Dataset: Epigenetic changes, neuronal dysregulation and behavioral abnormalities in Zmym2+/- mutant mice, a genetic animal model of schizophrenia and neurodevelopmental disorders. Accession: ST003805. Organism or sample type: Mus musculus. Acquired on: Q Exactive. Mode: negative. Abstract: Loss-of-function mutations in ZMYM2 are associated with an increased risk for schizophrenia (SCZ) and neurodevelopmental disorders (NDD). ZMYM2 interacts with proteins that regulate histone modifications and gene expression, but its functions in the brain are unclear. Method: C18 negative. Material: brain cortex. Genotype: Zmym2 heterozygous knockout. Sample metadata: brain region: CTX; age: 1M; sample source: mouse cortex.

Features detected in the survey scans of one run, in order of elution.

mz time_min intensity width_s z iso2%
98.956 9.36 5.9e5 2 - -
88.988 9.36 5.5e5 4 - -
140.986 9.36 4.8e5 3 - -
293.175 9.36 2.3e6 4 1 2
112.986 9.36 1.2e6 6 1 -
236.105 9.36 5.6e5 4 1 -
121.999 9.36 4.0e5 69 - -
221.154 9.36 3.6e5 4 1 -
122.976 9.38 8.5e5 1 - -
122.976 9.39 8.2e5 1 - -
117.929 9.40 7.9e5 5 - -
114.934 9.40 3.7e5 62 - -
88.988 9.44 5.1e5 3 - -
112.986 9.45 1.2e6 2 - -
88.988 9.46 5.4e5 3 - -
257.175 9.46 2.1e6 3 1 -
98.956 9.46 5.1e5 2 - -
122.976 9.46 9.3e5 5 - -
112.986 9.48 1.1e6 1 - -
118.918 9.49 5.5e5 77 - -
98.956 9.49 5.6e5 3 - -
117.929 9.50 7.5e5 3 - -
140.986 9.50 4.8e5 6 - -
117.019 9.50 4.0e5 29 - -
150.963 9.50 3.4e5 29 - -
88.988 9.50 5.0e5 2 - -
117.929 9.52 7.4e5 1 - -
98.956 9.53 4.9e5 1 - -
122.976 9.54 9.0e5 3 - -
117.929 9.54 7.9e5 2 - -
98.956 9.55 5.7e5 2 - -
174.956 9.56 1.6e6 42 - -
112.986 9.56 1.3e6 6 - -
122.976 9.56 9.4e5 2 - -
140.986 9.56 5.0e5 2 - -
88.988 9.58 5.7e5 4 - -
98.956 9.58 5.6e5 2 - -
329.197 9.58 3.8e5 3 1 -
146.963 9.58 2.8e5 4 - -
98.956 9.60 5.3e5 1 - -
